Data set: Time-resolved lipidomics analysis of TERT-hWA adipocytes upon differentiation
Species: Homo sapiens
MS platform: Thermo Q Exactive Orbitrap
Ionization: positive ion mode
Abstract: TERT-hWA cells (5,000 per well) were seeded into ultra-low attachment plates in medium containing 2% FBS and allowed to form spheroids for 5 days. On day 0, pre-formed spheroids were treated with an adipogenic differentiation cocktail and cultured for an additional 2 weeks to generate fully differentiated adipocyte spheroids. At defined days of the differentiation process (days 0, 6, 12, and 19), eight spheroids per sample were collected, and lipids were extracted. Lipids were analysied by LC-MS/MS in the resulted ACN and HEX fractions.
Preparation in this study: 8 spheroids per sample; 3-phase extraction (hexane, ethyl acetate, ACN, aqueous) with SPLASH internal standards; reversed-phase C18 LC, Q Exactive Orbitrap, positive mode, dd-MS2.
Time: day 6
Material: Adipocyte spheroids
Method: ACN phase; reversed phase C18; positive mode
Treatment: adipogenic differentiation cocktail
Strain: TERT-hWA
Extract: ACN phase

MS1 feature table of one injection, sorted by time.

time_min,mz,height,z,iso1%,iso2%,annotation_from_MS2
31.58,302.1448,4.5e5,-,-,-,
31.58,281.1735,1.7e5,-,-,-,
31.67,415.2730,1.8e5,-,-,-,
31.67,600.4688,1.6e5,-,-,-,
31.85,271.1155,2.2e5,-,-,-,
31.98,284.9104,3.4e5,-,-,-,
31.98,285.1312,1.7e5,-,-,-,
32.02,348.9904,2.5e5,-,-,-,
32.02,253.1801,1.7e5,-,-,-,
32.07,546.8320,1.9e5,-,-,-,
32.11,425.2153,2.0e5,-,-,-,
32.15,350.9874,2.3e5,-,-,-,
32.15,342.8691,2.0e5,-,-,-,
32.20,482.4059,5.5e5,1,29,-,C25H56NO7+
32.20,412.8537,1.6e5,-,-,-,
32.24,335.1256,1.2e6,1,24,-,
32.24,354.8947,2.7e5,-,-,-,
32.29,414.2702,1.2e6,-,-,-,
32.29,284.9935,1.5e5,-,-,-,
32.38,383.2045,6.9e5,-,-,-,C18H32NaO7+
32.38,309.2040,2.5e5,-,-,-,
32.38,439.3830,1.6e5,-,-,-,
32.42,313.1623,1.8e5,-,-,-,
32.46,267.1206,2.1e5,-,-,-,
32.51,301.1413,2.4e6,-,-,-,
32.51,272.9417,3.8e5,-,-,-,
32.51,393.2988,3.4e5,-,-,-,
32.51,311.9294,2.5e5,-,-,-,
32.51,311.1469,2.1e5,-,-,-,
32.55,420.8855,1.0e6,1,6,34,
32.55,352.8978,8.2e5,-,-,-,
32.55,340.9291,5.7e5,1,13,-,
32.55,408.9168,3.8e5,-,-,-,
32.55,379.9170,3.6e5,-,-,-,
32.55,476.9044,3.4e5,1,22,-,
32.55,326.3785,3.2e5,1,28,-,
32.55,515.8924,3.0e5,-,-,-,
32.60,488.8731,8.6e5,-,-,-,
32.60,556.8607,7.5e5,-,-,-,
32.60,273.1676,7.2e5,1,13,-,
32.60,624.8481,5.9e5,-,-,-,
32.60,692.8352,5.2e5,-,-,-,
32.60,299.1105,5.1e5,1,12,-,
32.60,255.0590,4.4e5,-,-,-,
32.60,760.8228,4.4e5,-,-,-,
32.60,828.8100,3.7e5,-,-,-,
32.60,447.9046,3.5e5,-,-,-,
32.60,896.7971,3.2e5,-,-,-,
32.60,833.8256,3.0e5,-,-,-,
32.60,544.8920,2.9e5,-,-,-,
32.60,490.8699,2.9e5,-,-,-,
32.60,583.8797,2.6e5,-,-,-,
32.60,765.8380,2.5e5,-,-,-,
32.60,964.7849,2.4e5,-,-,-,
32.60,697.8502,2.4e5,-,-,-,
32.60,612.8793,2.3e5,-,-,-,
32.60,731.8436,2.2e5,-,-,-,
32.60,663.8562,2.2e5,-,-,-,
32.60,558.8575,2.1e5,-,-,-,
32.60,269.2095,2.0e5,-,-,-,
32.60,680.8667,2.0e5,-,-,-,
32.60,651.8673,2.0e5,-,-,-,
32.60,626.8453,1.9e5,-,-,-,
32.60,719.8545,1.8e5,-,-,-,
32.60,969.8000,1.7e5,-,-,-,
32.60,694.8326,1.7e5,-,-,-,
32.60,457.2778,1.6e5,-,-,-,
32.60,313.2356,1.5e5,-,-,-,
32.60,261.1101,1.5e5,-,-,-,
32.64,362.9266,1.7e7,1,5,2,
32.64,430.9144,1.7e7,1,7,2,
32.64,498.9019,1.2e7,1,8,3,
32.64,566.8894,8.7e6,1,11,4,
32.64,294.9392,8.7e6,1,4,-,
32.64,634.8768,6.9e6,1,9,3,
32.64,702.8643,6.1e6,1,11,4,
32.64,770.8517,4.6e6,1,12,4,
32.64,838.8391,3.7e6,1,13,5,
32.64,906.8266,2.5e6,1,15,6,
32.64,974.8142,1.9e6,1,15,5,
32.64,804.8454,1.4e6,1,14,-,
32.64,1042.8018,1.4e6,1,17,-,
32.64,736.8580,1.3e6,1,15,-,
32.64,668.8707,1.1e6,-,-,-,
32.64,872.8329,1.0e6,1,14,-,
32.64,1110.7893,9.9e5,1,18,-,
32.64,940.8205,8.1e5,-,-,-,
32.64,1178.7774,6.5e5,1,20,-,
32.64,1008.8083,5.1e5,-,-,-,
32.64,600.8832,5.0e5,-,-,-,
32.64,1076.7956,4.0e5,-,-,-,
32.64,771.3533,3.7e5,2,151,-,
32.64,805.3474,3.7e5,2,54,-,
32.64,907.3280,3.6e5,2,102,-,
32.64,799.8312,3.1e5,-,-,-,
32.64,873.3344,2.8e5,-,-,-,
32.64,1144.7836,2.8e5,-,-,-,
32.64,669.3724,2.7e5,-,-,-,
32.64,839.3408,2.7e5,-,-,-,
32.64,867.8185,2.3e5,-,-,-,
32.64,941.3226,2.1e5,-,-,-,
32.64,703.3656,2.0e5,-,-,-,
32.64,975.3161,1.9e5,2,159,-,
32.64,744.8452,1.9e5,-,-,-,
32.64,1009.3099,1.9e5,-,-,-,
32.64,635.3780,1.9e5,-,-,-,
32.64,676.8578,1.8e5,-,-,-,
32.64,261.1312,1.5e5,-,-,-,
32.69,300.8956,8.4e5,-,-,-,
32.69,378.9007,8.4e5,-,-,-,
32.69,446.8883,7.2e5,-,-,-,
32.69,368.8831,7.1e5,-,-,-,
32.69,436.8709,6.4e5,-,-,-,
32.69,514.8761,5.4e5,-,-,-,
32.69,504.8588,5.1e5,-,-,-,
32.69,310.9131,4.9e5,-,-,-,
32.69,572.8466,4.1e5,-,-,-,
32.69,582.8634,3.8e5,-,-,-,
32.69,640.8339,3.4e5,-,-,-,
32.69,650.8508,3.2e5,-,-,-,
32.69,351.0996,3.0e5,1,22,-,
32.69,708.8209,2.8e5,-,-,-,
32.69,718.8382,2.7e5,-,-,-,
32.69,786.8257,2.3e5,-,-,-,
32.69,778.8385,2.3e5,-,-,-,
32.69,776.8077,2.2e5,-,-,-,
32.69,812.8326,2.1e5,2,65,-,
32.69,710.8513,2.0e5,-,-,-,
32.69,841.8163,1.9e5,-,-,-,
32.69,846.8266,1.9e5,2,65,-,
32.69,844.7945,1.8e5,-,-,-,
32.69,854.8134,1.8e5,-,-,-,
32.69,875.8102,1.8e5,-,-,-,
32.69,773.8290,1.8e5,-,-,-,
32.69,909.8032,1.7e5,-,-,-,
32.69,739.8352,1.7e5,1,41,-,
32.69,948.8082,1.6e5,-,-,-,
32.69,943.7978,1.5e5,-,-,-,
32.69,880.8200,1.5e5,2,89,-,
32.78,271.0331,1.9e5,1,10,-,
